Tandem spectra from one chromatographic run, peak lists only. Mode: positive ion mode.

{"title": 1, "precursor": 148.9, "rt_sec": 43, "msms": [[148.8,1.000],[130.3,0.030],[90.7,0.029],[80.8,0.019],[126.3,0.013],[104.9,0.013],[72.6,0.011],[130.9,0.005]]}

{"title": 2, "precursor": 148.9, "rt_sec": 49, "msms": [[148.8,1.000],[72.7,0.036],[119.9,0.019],[115.6,0.014],[130.6,0.011],[120.6,0.010]]}

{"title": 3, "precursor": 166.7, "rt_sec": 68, "msms": [[166.8,1.000],[148.8,0.916],[104.8,0.087],[108.9,0.047],[123.0,0.040]]}

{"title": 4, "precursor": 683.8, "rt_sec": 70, "msms": [[428.7,1.000],[358.4,0.407],[354.8,0.109],[238.2,0.053],[683.8,0.049],[354.0,0.046],[206.9,0.044],[418.4,0.044]]}

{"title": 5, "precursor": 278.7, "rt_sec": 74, "msms": [[204.4,1.000],[166.7,0.307],[148.8,0.287],[279.0,0.252],[165.9,0.147],[261.0,0.091],[155.5,0.067],[224.7,0.046]]}

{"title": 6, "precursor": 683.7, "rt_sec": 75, "msms": [[428.7,1.000],[358.5,0.328],[354.7,0.129],[284.5,0.075],[460.1,0.057],[342.2,0.053],[666.7,0.045]]}

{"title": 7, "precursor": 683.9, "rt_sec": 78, "msms": [[428.7,1.000],[358.4,0.318],[354.7,0.154],[683.7,0.087],[268.6,0.072],[340.9,0.049],[341.6,0.041]]}

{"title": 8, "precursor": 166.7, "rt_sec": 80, "msms": [[166.7,1.000],[148.7,0.492],[104.8,0.156],[98.8,0.069],[138.7,0.047],[123.6,0.044],[82.8,0.040],[137.6,0.029],[59.6,0.026],[149.4,0.025]]}

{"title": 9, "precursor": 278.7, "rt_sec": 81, "msms": [[166.6,1.000],[204.5,0.968],[278.9,0.908],[148.8,0.767],[260.6,0.368],[242.9,0.234],[203.3,0.191],[249.5,0.173],[259.4,0.123],[164.4,0.094],[165.9,0.061],[162.6,0.055],[232.0,0.054]]}

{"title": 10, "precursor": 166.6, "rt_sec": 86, "msms": [[166.9,1.000],[148.8,0.527],[104.7,0.114],[120.8,0.035],[96.6,0.029],[149.6,0.022]]}

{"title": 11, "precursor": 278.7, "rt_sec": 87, "msms": [[204.6,1.000],[279.0,0.544],[166.6,0.451],[148.7,0.363],[260.5,0.228],[249.1,0.178],[172.6,0.115],[276.8,0.104],[176.8,0.093],[164.9,0.083],[203.3,0.070],[139.1,0.052],[178.8,0.050]]}

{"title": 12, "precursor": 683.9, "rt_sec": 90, "msms": [[428.7,1.000],[358.4,0.279],[683.8,0.207],[354.8,0.197],[238.6,0.057],[298.7,0.055],[444.5,0.045]]}

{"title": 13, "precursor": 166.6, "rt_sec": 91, "msms": [[166.8,1.000],[148.8,0.735],[104.9,0.048],[120.7,0.034]]}

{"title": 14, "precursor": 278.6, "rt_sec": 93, "msms": [[204.5,1.000],[278.6,0.407],[149.1,0.374],[161.2,0.247],[166.4,0.173],[260.8,0.159],[194.7,0.084],[203.0,0.070],[222.8,0.067],[121.9,0.067],[168.5,0.053],[164.8,0.050],[218.4,0.049]]}

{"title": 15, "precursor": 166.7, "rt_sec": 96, "msms": [[166.8,1.000],[148.8,0.594],[96.6,0.061],[106.9,0.028],[120.9,0.027],[104.6,0.027],[138.4,0.026]]}

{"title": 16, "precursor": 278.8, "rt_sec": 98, "msms": [[204.6,1.000],[166.7,0.611],[278.9,0.504],[148.7,0.422],[260.8,0.292],[166.0,0.220],[124.3,0.117],[250.7,0.104],[242.9,0.082],[203.3,0.072],[193.8,0.061],[112.7,0.055],[200.7,0.053],[261.8,0.052],[116.9,0.045],[232.8,0.042]]}

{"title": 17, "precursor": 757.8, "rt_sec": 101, "msms": [[298.5,1.000],[502.6,0.440],[428.7,0.324],[358.4,0.301],[280.8,0.105],[354.7,0.074],[297.7,0.070],[266.6,0.060],[282.4,0.049],[414.7,0.044]]}

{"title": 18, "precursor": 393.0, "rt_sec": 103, "msms": [[279.7,1.000],[148.9,0.829],[278.7,0.593],[149.9,0.566],[261.4,0.536],[166.6,0.323],[260.7,0.232],[259.8,0.181],[167.7,0.151],[150.9,0.092],[280.8,0.069],[262.5,0.049],[113.5,0.049],[258.5,0.044]]}

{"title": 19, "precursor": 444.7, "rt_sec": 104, "msms": [[428.7,1.000],[358.4,0.237],[342.7,0.117],[426.9,0.049],[357.5,0.041]]}

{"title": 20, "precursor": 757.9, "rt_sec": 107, "msms": [[298.4,1.000],[502.7,0.640],[428.7,0.502],[358.3,0.323],[280.8,0.163],[414.7,0.094],[757.9,0.075],[354.7,0.061],[297.3,0.059],[282.7,0.054],[501.9,0.052]]}

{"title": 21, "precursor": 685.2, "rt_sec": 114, "msms": [[429.7,1.000],[428.7,0.713],[359.4,0.167],[358.4,0.150],[355.8,0.089],[354.7,0.061],[444.6,0.052],[445.7,0.048]]}

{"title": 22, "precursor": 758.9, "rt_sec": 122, "msms": [[298.5,1.000],[502.7,0.833],[428.7,0.429],[503.7,0.201],[429.7,0.161],[280.9,0.155],[299.5,0.155],[358.4,0.147],[359.5,0.104],[354.7,0.103],[282.6,0.080],[740.4,0.068],[268.9,0.046],[340.8,0.043]]}

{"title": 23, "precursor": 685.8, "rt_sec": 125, "msms": [[429.7,1.000],[428.7,0.686],[430.7,0.263],[358.5,0.160],[667.7,0.134],[359.5,0.131],[355.9,0.087],[360.4,0.083],[686.1,0.059],[445.6,0.053],[340.8,0.046],[354.9,0.043],[490.8,0.043],[356.9,0.042]]}

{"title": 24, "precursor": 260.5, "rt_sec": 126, "msms": [[260.9,1.000],[242.5,0.923],[234.5,0.257],[168.8,0.222],[224.5,0.150],[176.4,0.149],[182.7,0.090],[131.8,0.090],[184.4,0.090],[228.3,0.074],[232.5,0.053],[227.7,0.052],[216.8,0.048],[191.9,0.039]]}

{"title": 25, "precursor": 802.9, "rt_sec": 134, "msms": [[675.5,1.000],[616.1,0.958],[770.0,0.813],[523.7,0.690],[657.1,0.609],[410.9,0.553],[689.8,0.510],[335.4,0.504],[803.0,0.431],[533.2,0.399],[694.2,0.377],[785.0,0.299],[360.8,0.250],[446.8,0.218],[503.4,0.168],[634.9,0.141],[352.9,0.045]]}

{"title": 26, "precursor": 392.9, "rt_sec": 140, "msms": [[279.7,1.000],[148.9,0.665],[278.7,0.571],[260.6,0.397],[149.8,0.333],[261.4,0.331],[166.6,0.255],[167.6,0.137],[280.7,0.124],[113.5,0.093],[259.3,0.064],[150.8,0.043]]}

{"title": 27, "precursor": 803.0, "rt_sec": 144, "msms": [[338.7,1.000],[670.0,0.585],[803.2,0.403],[744.3,0.121],[784.9,0.116]]}

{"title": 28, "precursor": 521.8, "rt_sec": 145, "msms": [[504.3,1.000],[298.4,0.546],[522.1,0.450],[409.7,0.411],[395.6,0.335],[489.0,0.221],[389.2,0.180],[260.2,0.161],[390.4,0.159],[299.6,0.129],[226.5,0.122],[394.6,0.090],[404.6,0.048]]}

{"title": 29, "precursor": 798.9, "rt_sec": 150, "msms": [[781.4,1.000],[336.1,0.268],[678.9,0.247],[798.8,0.121]]}

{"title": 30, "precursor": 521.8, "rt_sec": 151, "msms": [[259.2,1.000],[395.9,0.807],[381.6,0.570],[298.5,0.512],[409.6,0.489],[297.4,0.475],[333.6,0.472],[504.1,0.425],[522.0,0.408],[485.9,0.333],[442.5,0.301],[503.0,0.181],[520.3,0.173],[434.9,0.156],[349.7,0.150],[477.1,0.086]]}

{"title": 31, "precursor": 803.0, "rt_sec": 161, "msms": [[413.0,1.000],[767.3,0.348],[640.9,0.178],[686.7,0.113],[524.9,0.056]]}

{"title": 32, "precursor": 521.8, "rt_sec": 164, "msms": [[504.5,1.000],[521.9,0.968],[220.9,0.724],[409.5,0.635],[394.5,0.542],[298.5,0.483],[300.7,0.400],[403.9,0.281],[390.7,0.235],[205.7,0.221],[150.7,0.162],[299.5,0.098],[429.1,0.094],[433.2,0.094],[500.4,0.079],[174.7,0.049]]}

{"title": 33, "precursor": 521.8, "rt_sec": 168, "msms": [[409.7,1.000],[522.1,0.546],[326.5,0.365],[504.8,0.339],[300.5,0.332],[481.8,0.270],[225.4,0.253],[503.1,0.178],[395.3,0.151],[298.6,0.126],[314.5,0.126],[395.9,0.125],[404.9,0.110],[390.6,0.110],[297.4,0.103],[340.7,0.102],[350.9,0.097],[382.6,0.082],[179.8,0.076],[415.9,0.071],[356.7,0.071],[505.7,0.070]]}

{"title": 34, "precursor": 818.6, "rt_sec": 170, "msms": [[299.1,1.000],[674.4,0.977],[628.7,0.813],[539.9,0.793],[744.3,0.766],[460.9,0.673],[475.0,0.613],[561.7,0.466],[656.7,0.446],[578.2,0.327],[814.3,0.206],[775.3,0.120]]}

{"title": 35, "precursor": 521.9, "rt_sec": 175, "msms": [[395.4,1.000],[390.5,0.951],[522.0,0.943],[409.7,0.605],[299.3,0.565],[279.4,0.513],[298.4,0.507],[408.9,0.460],[335.4,0.437],[503.2,0.363],[506.0,0.327],[296.5,0.262],[474.7,0.262],[475.7,0.262],[501.0,0.246],[486.8,0.242],[471.5,0.215],[380.0,0.214],[477.7,0.204],[300.9,0.187],[504.3,0.173],[393.7,0.148]]}

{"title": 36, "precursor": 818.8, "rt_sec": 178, "msms": [[521.1,1.000],[819.1,0.847],[476.2,0.391],[786.6,0.385],[730.0,0.382],[446.0,0.371],[637.0,0.309],[629.0,0.078]]}

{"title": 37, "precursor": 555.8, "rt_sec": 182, "msms": [[390.9,1.000],[537.6,0.465],[423.9,0.437],[510.9,0.436],[283.9,0.427],[532.9,0.413],[538.5,0.357],[389.9,0.330],[312.5,0.325],[327.0,0.296],[438.8,0.291],[346.2,0.284],[314.0,0.268],[166.6,0.238],[327.9,0.218],[357.1,0.178],[341.8,0.156],[243.7,0.149],[383.7,0.121],[371.9,0.115],[316.4,0.114],[418.7,0.112]]}

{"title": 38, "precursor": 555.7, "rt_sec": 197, "msms": [[390.7,1.000],[556.0,0.579],[371.7,0.502],[326.6,0.440],[392.8,0.292],[425.6,0.283],[237.0,0.264],[359.7,0.260],[164.1,0.204],[428.4,0.197],[547.0,0.196],[278.0,0.184],[417.5,0.170],[328.4,0.165],[452.8,0.156],[472.4,0.151],[345.7,0.124],[519.6,0.102],[423.7,0.094],[322.9,0.083],[523.4,0.082],[370.7,0.079]]}

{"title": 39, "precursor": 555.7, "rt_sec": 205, "msms": [[326.6,1.000],[522.9,0.616],[371.8,0.417],[524.0,0.346],[390.7,0.342],[527.9,0.335],[537.3,0.330],[464.9,0.277],[387.8,0.225],[356.9,0.186],[370.5,0.182],[229.3,0.178],[165.7,0.166],[343.9,0.156],[169.7,0.151],[412.2,0.130],[451.8,0.129],[384.6,0.109],[317.1,0.099],[372.8,0.085],[555.7,0.083],[245.0,0.081]]}

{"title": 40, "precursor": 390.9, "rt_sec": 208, "msms": [[148.8,1.000],[278.6,0.937],[166.6,0.534],[260.4,0.278],[112.4,0.052]]}

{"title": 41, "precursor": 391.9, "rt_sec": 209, "msms": [[278.6,1.000],[260.4,0.697],[148.9,0.689],[166.7,0.265],[112.5,0.047]]}

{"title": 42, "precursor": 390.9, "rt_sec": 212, "msms": [[278.6,1.000],[148.9,0.922],[166.7,0.421],[260.5,0.270],[166.0,0.045]]}

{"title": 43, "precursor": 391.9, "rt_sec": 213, "msms": [[278.6,1.000],[148.8,0.814],[260.4,0.533],[166.7,0.257],[259.5,0.054],[112.5,0.052]]}

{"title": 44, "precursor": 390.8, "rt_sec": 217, "msms": [[148.9,1.000],[278.6,0.867],[166.7,0.463],[260.4,0.260],[112.5,0.055],[259.2,0.047],[180.6,0.042]]}

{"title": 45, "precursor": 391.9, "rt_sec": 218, "msms": [[278.6,1.000],[148.9,0.686],[260.3,0.642],[166.6,0.331],[259.1,0.061],[112.6,0.057],[277.9,0.056]]}

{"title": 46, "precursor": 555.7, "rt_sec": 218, "msms": [[390.8,1.000],[370.4,0.679],[326.8,0.464],[389.8,0.375],[536.8,0.323],[327.8,0.275],[371.9,0.207],[446.5,0.189],[325.9,0.143],[537.9,0.142],[485.0,0.125],[508.3,0.114],[431.1,0.101],[372.6,0.095],[383.9,0.085],[418.9,0.078],[324.7,0.072],[393.7,0.071],[438.9,0.071],[168.4,0.059],[195.9,0.059],[523.3,0.057]]}

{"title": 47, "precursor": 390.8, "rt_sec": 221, "msms": [[148.8,1.000],[278.6,0.896],[166.6,0.661],[260.5,0.283],[259.8,0.057]]}

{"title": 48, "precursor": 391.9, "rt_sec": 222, "msms": [[278.7,1.000],[148.9,0.730],[260.4,0.554],[166.6,0.274],[259.5,0.085],[112.7,0.045]]}

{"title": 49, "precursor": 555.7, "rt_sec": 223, "msms": [[556.1,1.000],[390.1,0.590],[390.8,0.542],[360.5,0.343],[371.7,0.305],[326.2,0.290],[537.5,0.238],[327.9,0.222],[496.1,0.210],[230.0,0.199],[551.4,0.179],[524.1,0.151],[327.0,0.151],[449.8,0.137],[482.1,0.133],[343.6,0.132],[538.2,0.116],[357.8,0.108],[391.9,0.106],[256.2,0.099],[372.7,0.098],[544.8,0.087]]}

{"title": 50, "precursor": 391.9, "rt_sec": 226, "msms": [[278.6,1.000],[148.8,0.628],[260.3,0.507],[166.7,0.302],[112.4,0.067],[259.2,0.041]]}

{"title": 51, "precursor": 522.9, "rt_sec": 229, "msms": [[390.8,1.000],[409.7,0.213],[523.0,0.114],[407.8,0.065],[513.7,0.064]]}

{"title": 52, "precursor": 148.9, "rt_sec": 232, "msms": [[148.8,1.000],[132.8,0.091],[116.6,0.041],[130.7,0.039],[100.5,0.036],[103.6,0.026],[134.4,0.025],[115.9,0.021],[133.7,0.021],[129.7,0.016],[85.0,0.013],[85.6,0.011],[128.9,0.007],[131.9,0.006]]}

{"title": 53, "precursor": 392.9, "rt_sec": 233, "msms": [[279.6,1.000],[148.9,0.680],[260.5,0.494],[261.5,0.473],[278.7,0.437],[149.9,0.432],[166.7,0.384],[280.6,0.130],[259.7,0.101],[167.7,0.083],[112.7,0.065],[113.6,0.060],[150.8,0.049],[278.0,0.047]]}

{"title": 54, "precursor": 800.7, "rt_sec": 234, "msms": [[782.1,1.000],[351.2,0.726],[574.9,0.659],[517.0,0.516],[658.2,0.374],[268.8,0.253],[553.1,0.170],[739.1,0.132],[659.0,0.076]]}

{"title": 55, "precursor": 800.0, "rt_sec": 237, "msms": [[636.8,1.000],[800.2,0.821],[669.0,0.501],[329.1,0.384],[490.7,0.255],[790.4,0.126]]}

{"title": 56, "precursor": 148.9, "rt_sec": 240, "msms": [[148.8,1.000],[130.4,0.051],[100.3,0.039],[121.0,0.038],[116.6,0.030],[131.7,0.027],[74.4,0.020],[106.6,0.011],[134.4,0.010],[72.9,0.010],[104.9,0.007]]}

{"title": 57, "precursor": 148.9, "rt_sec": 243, "msms": [[148.8,1.000],[130.6,0.037],[85.9,0.034],[116.6,0.023],[68.6,0.020],[134.6,0.016],[115.5,0.016],[132.7,0.013],[72.7,0.013],[120.9,0.013],[100.8,0.012],[104.7,0.011],[99.5,0.010],[106.9,0.010],[133.9,0.010],[89.9,0.008],[129.9,0.008]]}

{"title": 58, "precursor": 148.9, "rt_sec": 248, "msms": [[148.8,1.000],[116.3,0.073],[100.3,0.046],[132.6,0.034],[72.5,0.031],[98.8,0.019],[86.0,0.015]]}

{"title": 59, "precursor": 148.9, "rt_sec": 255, "msms": [[148.8,1.000],[132.6,0.069],[85.7,0.069],[103.9,0.039],[99.9,0.038],[134.4,0.034],[104.8,0.032],[116.6,0.032],[130.4,0.020],[115.5,0.017],[100.7,0.015],[102.6,0.014],[72.3,0.014],[92.5,0.010]]}

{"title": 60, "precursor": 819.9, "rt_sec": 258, "msms": [[707.4,1.000],[656.7,0.844]]}

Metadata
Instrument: LCQ Advantage
This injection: run type: medium control; treatment: untreated
Dataset: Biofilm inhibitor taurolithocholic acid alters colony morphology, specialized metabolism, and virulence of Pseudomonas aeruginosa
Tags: Bile acids, biofilms, taurolithocholic acid
